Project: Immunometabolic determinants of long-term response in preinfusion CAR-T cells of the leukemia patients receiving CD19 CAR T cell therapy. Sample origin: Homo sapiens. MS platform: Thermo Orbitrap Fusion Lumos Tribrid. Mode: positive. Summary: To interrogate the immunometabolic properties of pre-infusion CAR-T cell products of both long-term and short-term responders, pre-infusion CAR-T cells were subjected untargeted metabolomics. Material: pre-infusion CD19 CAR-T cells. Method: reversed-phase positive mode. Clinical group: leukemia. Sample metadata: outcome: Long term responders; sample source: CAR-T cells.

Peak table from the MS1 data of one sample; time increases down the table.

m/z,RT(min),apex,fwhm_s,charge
437.1937,7.86,3.2e5,3,-
434.3129,7.86,2.3e5,3,-
432.2385,7.86,2.1e5,3,-
292.2020,7.86,1.9e5,3,-
139.9877,7.87,6.5e5,4,-
242.2843,7.88,2.9e5,3,-
304.3001,7.88,1.0e6,3,1
316.3213,7.88,3.9e5,4,-
311.1855,7.89,9.5e5,4,1
237.1851,7.89,7.9e5,4,1
333.1674,7.89,3.8e5,4,-
331.0024,7.89,1.9e5,6,-
237.1122,7.89,1.6e5,3,-
327.0084,7.90,7.3e5,6,1
255.1952,7.90,5.9e5,4,1
179.1067,7.90,2.7e5,5,-
209.1172,7.90,2.3e5,4,-
362.2176,7.91,6.1e5,6,-
321.3154,7.91,2.3e5,17,1
502.2933,7.91,1.6e5,5,-
256.3000,7.93,9.2e5,3,1
139.9878,7.94,6.9e5,4,-
418.2438,7.94,2.7e5,4,-
215.1462,7.94,2.0e5,28,-
453.1887,7.94,1.6e5,4,-
122.0964,7.95,1.4e6,3,-
124.0523,7.95,1.0e6,6,-
154.9902,7.95,4.4e5,69,-
111.0201,7.96,6.2e5,4,-
178.2864,7.96,3.4e5,2,-
116.0525,7.97,8.4e5,12,-
124.0523,7.99,1.1e6,4,-
113.9636,7.99,8.4e5,14,-
178.2831,7.99,3.6e5,4,-
122.0964,8.00,1.5e6,7,-
118.0862,8.00,1.5e6,7,-
123.0552,8.00,8.5e5,10,-
146.9804,8.00,2.6e5,81,-
1142.9022,8.00,1.8e5,47,-
139.9878,8.01,7.5e5,4,-
283.1902,8.01,2.4e5,5,-
267.1776,8.01,1.6e5,25,-
307.1884,8.04,1.9e5,3,-
285.0945,8.04,1.6e5,5,-
111.0201,8.05,6.3e5,4,-
378.2125,8.05,4.0e5,3,-
385.3468,8.05,3.1e5,2,1
448.2179,8.05,2.0e5,3,-
367.3361,8.05,1.6e5,4,-
331.1307,8.06,9.4e5,3,1
297.2426,8.06,9.3e5,4,1
337.2352,8.06,6.4e5,5,1
404.2199,8.06,4.0e5,3,1
279.2320,8.06,3.9e5,5,1
425.1497,8.06,2.0e5,3,-
445.2460,8.06,1.9e5,3,-
823.3797,8.06,1.8e5,2,-
135.0803,8.07,1.4e6,3,-
458.2541,8.07,8.6e5,3,1
446.2538,8.07,7.4e5,3,1
397.2010,8.07,6.6e5,3,1
295.1177,8.07,5.5e5,3,1
118.0651,8.07,5.1e5,5,-
846.4422,8.07,5.0e5,3,1
107.0855,8.07,3.4e5,3,-
483.2493,8.07,2.4e5,3,-
117.0698,8.07,1.8e5,3,-
281.2952,8.08,8.4e5,2,1
178.2851,8.08,7.3e5,2,-
330.3369,8.08,6.8e5,3,-
816.5770,8.08,2.0e5,3,-
611.6247,8.08,2.0e5,65,-
851.3972,8.08,1.9e5,3,-
124.0523,8.09,1.0e6,9,-
603.5351,8.09,3.8e5,72,-
191.1431,8.09,2.2e5,4,-
325.1808,8.10,3.5e5,16,-
285.1881,8.11,3.3e5,18,1
799.6433,8.11,2.1e5,60,-
235.1329,8.12,3.0e5,4,-
295.1905,8.12,2.6e5,3,-
250.1188,8.13,2.7e5,3,-
313.2375,8.14,2.1e5,7,-
118.0862,8.15,1.5e6,11,-
629.5491,8.15,2.0e5,51,-
123.0552,8.16,8.3e5,5,-
904.5909,8.16,1.7e5,33,1
791.5628,8.17,1.6e5,51,-
628.1849,8.18,3.3e5,2,-
139.9878,8.18,8.3e5,8,-
383.1679,8.18,2.3e5,3,-
378.2124,8.19,2.7e5,4,-
355.0701,8.20,7.7e5,4,1
182.9853,8.20,5.4e5,71,-
178.2853,8.20,3.7e5,6,-
259.2088,8.20,2.8e5,35,-
123.0552,8.21,9.2e5,3,-
144.9822,8.21,6.2e5,81,-
256.2999,8.21,3.6e5,2,-
604.5386,8.21,1.9e5,64,-
395.2600,8.22,1.7e5,40,-
124.0523,8.23,9.4e5,4,-
628.5385,8.23,2.7e5,55,-
172.1695,8.23,2.3e5,4,-
802.6622,8.24,6.7e5,84,-
800.6476,8.24,6.6e5,89,1
355.2665,8.24,2.2e5,27,-
644.6815,8.24,1.7e5,52,-
332.3314,8.25,1.4e6,3,1
614.6435,8.25,9.0e5,80,-
111.0201,8.25,8.0e5,23,-
453.1677,8.25,6.7e5,7,-
633.1394,8.25,3.8e5,3,-
851.3974,8.25,1.9e5,5,1
402.3577,8.25,1.9e5,2,-
628.1842,8.26,1.1e6,3,1
227.2007,8.26,9.0e5,3,1
611.1573,8.26,8.7e5,3,1
113.9636,8.26,7.7e5,5,-
191.1795,8.26,2.2e5,4,-
122.0964,8.27,1.5e6,8,-
270.3157,8.27,2.1e5,3,-
193.1224,8.27,1.9e5,46,-
251.1279,8.27,7.0e5,3,1
195.1016,8.28,1.2e6,4,1
167.0702,8.28,6.3e5,4,-
281.1384,8.28,3.5e5,5,-
135.0803,8.28,2.8e5,7,-
432.2383,8.29,1.2e6,3,1
119.0855,8.29,8.3e5,6,1
627.5350,8.29,5.9e5,64,-
460.2696,8.29,4.9e5,5,1
473.2648,8.29,2.5e5,4,1
488.3011,8.29,2.2e5,3,-
432.2593,8.30,4.1e5,3,-
454.1711,8.30,2.1e5,6,-
295.2270,8.31,9.3e5,4,1
149.0597,8.31,2.9e5,4,-
337.1048,8.31,2.5e5,3,-
378.2124,8.32,9.3e5,3,1
178.2838,8.32,5.0e5,3,-
335.2196,8.32,4.8e5,8,1
288.2534,8.32,3.4e5,3,-
124.0523,8.33,1.0e6,6,-
186.1854,8.33,1.9e5,6,-
612.6281,8.35,6.9e5,75,-
642.6661,8.35,3.5e5,61,-
170.0963,8.35,2.0e5,4,-
139.9878,8.35,1.0e6,10,-
426.3582,8.35,6.2e5,3,1
138.9952,8.35,1.7e5,37,-
118.0862,8.36,1.5e6,7,-
113.9636,8.36,7.8e5,4,-
178.2865,8.36,4.0e5,6,-
123.0552,8.37,7.9e5,9,-
790.5592,8.37,3.3e5,63,-
830.6843,8.38,2.2e5,65,-
605.5505,8.39,3.9e5,55,1
392.2546,8.39,2.6e5,3,-
341.2143,8.39,2.0e5,29,-
124.0869,8.40,9.2e5,4,-
342.3368,8.40,6.9e5,3,-
727.6317,8.40,2.1e5,72,-
116.0525,8.41,1.3e6,22,-
326.3784,8.41,3.6e5,2,-
354.2854,8.41,2.1e5,3,-
139.9878,8.42,1.1e6,3,-
124.0523,8.42,9.0e5,3,-
115.9640,8.42,2.1e5,77,-
113.9636,8.42,8.6e5,8,-
141.9586,8.42,6.5e5,43,-
537.1663,8.42,3.4e5,268,-
367.2457,8.42,2.6e5,8,-
110.0199,8.42,2.6e5,52,-
309.3266,8.43,7.4e5,3,1
181.1588,8.43,2.3e5,62,-
327.2532,8.43,2.0e5,8,-
140.9956,8.43,1.6e5,76,-
358.3682,8.44,3.0e5,3,-
502.2933,8.45,2.5e5,4,1
178.2833,8.46,4.3e5,3,-
453.1678,8.46,2.9e5,3,-
432.2383,8.46,1.7e5,4,-
368.3525,8.47,1.3e6,3,1
139.9878,8.47,1.2e6,2,-
169.9772,8.47,2.0e5,17,-
124.0869,8.48,1.2e6,2,-
295.2270,8.48,6.1e5,3,-
374.3630,8.48,1.7e5,2,-
122.0964,8.49,1.6e6,9,-
200.2010,8.49,1.0e6,3,1
477.1804,8.49,1.8e5,3,-
178.2857,8.50,4.6e5,6,-
270.3156,8.50,3.0e5,3,-
613.6399,8.50,2.6e5,67,-
293.1749,8.51,2.9e5,3,-
111.0201,8.52,1.1e6,5,-
197.1536,8.52,2.2e5,85,-
226.9517,8.52,2.2e5,19,-
335.2403,8.52,1.7e5,27,-
139.9878,8.53,1.2e6,7,1
113.9636,8.53,8.5e5,11,-
353.2508,8.53,3.9e5,31,-
124.0523,8.54,8.7e5,9,-
123.0552,8.54,7.6e5,8,-
526.2930,8.54,6.6e5,3,1
219.1955,8.54,2.6e5,2,-
118.0862,8.54,1.3e6,2,-
186.9811,8.54,2.6e5,82,-
494.8124,8.54,2.0e5,3,-
111.0201,8.55,1.1e6,6,-
141.9833,8.55,5.0e5,81,-
223.9885,8.55,3.7e5,5,-
165.9828,8.55,3.4e5,26,-
360.3626,8.57,8.3e5,3,1
369.1828,8.57,6.3e5,3,1
325.2011,8.57,5.8e5,4,1
386.2095,8.57,1.9e5,2,-
313.1202,8.57,1.7e5,2,-
118.0862,8.59,1.4e6,8,-
361.2739,8.59,4.0e5,3,-
355.2301,8.59,2.6e5,29,-
546.3537,8.60,2.1e5,17,-
298.3470,8.61,1.3e6,3,1
428.3737,8.62,1.5e6,3,1
124.0868,8.62,1.4e6,2,-
526.2932,8.62,2.1e5,4,1
139.9877,8.63,8.6e5,2,-
124.0523,8.63,8.5e5,4,-
178.2830,8.63,5.0e5,5,-
122.0964,8.64,1.6e6,3,-
327.0783,8.64,3.6e5,3,1
312.3627,8.64,1.9e5,3,-
139.9877,8.66,8.5e5,2,-
577.5193,8.66,3.0e5,78,-
454.3895,8.66,2.2e5,3,-
429.2482,8.66,1.8e5,2,-
111.0201,8.67,8.0e5,5,-
241.2100,8.68,1.7e5,19,-
502.2933,8.69,5.3e5,3,-
178.2858,8.70,5.7e5,4,-
528.3088,8.70,4.9e5,3,1
279.2319,8.71,6.3e5,4,1
297.2426,8.72,9.2e5,4,1
139.9878,8.72,8.8e5,5,-
311.2219,8.72,3.0e5,4,-
118.0862,8.73,1.3e6,4,-
544.3402,8.73,7.4e5,4,1
123.0552,8.73,6.3e5,2,-
321.2425,8.73,1.7e5,4,-
122.0964,8.74,1.5e6,2,-
200.2010,8.75,3.6e5,4,-
282.2792,8.77,2.9e5,5,-
399.1934,8.77,2.0e5,3,-
223.1878,8.78,1.7e5,31,-
111.0201,8.79,1.2e6,5,-
269.2112,8.79,2.2e5,4,-
244.1984,8.79,2.0e5,21,-
554.2878,8.79,1.8e5,3,-
271.2268,8.79,1.8e5,8,-
267.1721,8.80,9.4e5,3,1
100.5099,8.80,3.2e5,28,-
139.9878,8.80,9.7e5,4,-
140.0817,8.81,4.5e5,6,-
525.1805,8.81,2.3e5,3,-
235.1694,8.82,6.8e5,4,-
241.2130,8.82,2.7e5,23,-
493.3347,8.82,2.7e5,39,-
367.2457,8.82,1.8e5,3,-
204.1382,8.83,1.3e6,3,1
178.2839,8.83,5.1e5,4,-
219.1744,8.83,1.7e5,3,-
447.0997,8.83,1.7e5,8,-
721.5574,8.85,2.1e5,12,-
770.5632,8.85,1.7e5,4,-
312.3627,8.86,9.6e5,3,1
732.6109,8.86,4.8e5,47,1
675.5439,8.86,4.4e5,34,1
788.6719,8.86,2.8e5,33,-
388.3939,8.86,2.4e5,2,-
522.3554,8.86,2.0e5,10,-
828.6108,8.86,1.8e5,9,1
530.2882,8.87,5.6e5,3,1
221.1173,8.87,2.0e5,3,-
130.1589,8.88,4.3e5,42,-
243.2020,8.88,2.4e5,24,-
139.9878,8.89,1.2e6,5,-
126.1024,8.89,5.9e5,5,-
163.0753,8.89,3.4e5,6,-
241.1868,8.89,2.4e5,28,-
111.0201,8.90,1.3e6,7,-
118.0862,8.90,1.3e6,23,-
326.3783,8.91,2.6e5,3,-
528.3088,8.91,2.6e5,3,-
520.3400,8.91,2.3e5,5,-
178.2855,8.92,6.5e5,5,-
111.0201,8.93,7.0e5,2,-
298.2742,8.93,3.3e5,5,-
394.3294,8.94,2.6e5,3,-
354.3366,8.94,1.8e5,3,-
372.3474,8.94,1.7e5,3,-
214.2165,8.95,2.4e5,3,-
139.9878,8.96,1.3e6,7,-
111.0915,8.96,9.3e5,3,-
126.1025,8.96,7.3e5,2,-
110.0711,8.96,7.2e5,2,-
113.0708,8.96,4.5e5,6,-
429.0889,8.96,4.0e5,3,1
572.4374,8.96,2.1e5,3,-
111.0201,8.97,1.2e6,8,-
178.2834,8.97,7.8e5,4,-
202.0883,8.97,2.0e5,24,-
140.0817,8.98,1.5e6,5,-
123.0552,8.98,7.3e5,4,-
158.9613,8.98,4.4e5,3,-
528.4108,8.98,1.7e5,4,-
277.1799,8.99,2.8e5,4,-
421.2330,9.01,1.9e5,3,-
484.3846,9.01,1.6e5,4,-
472.3400,9.02,4.5e5,3,-
299.1621,9.02,3.4e5,3,-
100.5099,9.03,3.7e5,12,-
186.9563,9.03,1.9e5,6,-
241.2129,9.03,1.8e5,10,-
110.0712,9.04,1.0e6,5,-
128.1181,9.04,1.0e6,12,-
355.2845,9.04,9.0e5,4,1
395.2770,9.04,8.7e5,4,1
776.5788,9.04,5.9e5,2,-
138.1024,9.04,4.6e5,8,-
213.1669,9.04,3.5e5,30,-
137.0820,9.04,2.5e5,7,-
112.0868,9.05,8.0e5,6,-
291.2531,9.06,1.7e5,3,-
400.3059,9.06,1.6e5,2,-
454.2933,9.08,2.4e5,3,-
200.2009,9.09,1.8e5,10,-
200.0931,9.09,1.6e5,4,-
122.0713,9.09,1.2e6,18,1
394.3293,9.10,1.8e5,3,-
112.0868,9.11,1.1e6,4,-
128.0818,9.11,6.4e5,18,-
137.0820,9.11,4.1e5,5,-
530.3247,9.11,3.7e5,3,1
130.1338,9.11,2.8e5,13,-
125.0841,9.11,1.7e5,5,-
125.0902,9.12,1.3e6,14,-
110.0712,9.12,1.1e6,7,-
139.9878,9.13,1.1e6,11,-
111.0201,9.14,1.5e6,8,-
184.9857,9.14,7.3e5,72,-
149.0234,9.14,6.8e5,5,-
112.0178,9.14,6.5e5,14,-
297.0827,9.14,5.1e5,4,-
279.1591,9.14,4.2e5,4,-
389.1119,9.14,2.8e5,3,-
149.0449,9.14,1.6e5,5,-
178.2831,9.16,6.5e5,3,-
484.4367,9.16,4.0e5,6,1
755.5402,9.16,4.0e5,28,-
258.2249,9.16,3.1e5,6,-
258.2428,9.16,3.0e5,8,-
829.5553,9.16,2.9e5,12,-
165.9828,9.16,2.8e5,16,-
835.6659,9.16,2.5e5,14,-
215.9774,9.16,1.7e5,3,-
339.2715,9.17,1.6e6,23,-
776.5794,9.17,6.5e5,3,-
809.5855,9.17,5.7e5,8,-
486.4523,9.17,4.5e5,3,-
357.2821,9.17,2.8e5,18,-
354.4096,9.18,1.2e6,4,1
137.0820,9.18,5.7e5,6,-
178.2865,9.18,5.0e5,9,-
837.6812,9.18,3.3e5,16,1
212.1433,9.18,2.4e5,3,-
379.2643,9.18,2.0e5,15,-
663.4536,9.18,1.8e5,3,-
780.5533,9.20,1.6e6,8,1
706.5385,9.20,1.6e6,6,1
830.7487,9.20,1.6e6,6,-
774.6010,9.20,1.6e6,8,1
118.0862,9.20,1.1e6,14,-
776.5795,9.20,9.5e5,2,-
746.5697,9.20,9.0e5,8,1
754.5367,9.20,8.9e5,8,-
355.2845,9.20,8.6e5,3,-
395.2770,9.20,8.2e5,3,1
787.6686,9.20,7.9e5,8,-
730.5385,9.20,7.8e5,8,1
768.5534,9.20,7.6e5,8,-
759.6378,9.20,6.6e5,7,-
368.4253,9.20,6.2e5,3,-
802.7269,9.20,5.8e5,5,-
284.2405,9.20,5.8e5,2,-
720.5908,9.20,5.7e5,6,1
828.5515,9.20,5.7e5,8,-
720.5541,9.20,5.2e5,8,-
832.5835,9.20,5.2e5,23,1
772.5849,9.20,4.8e5,15,1
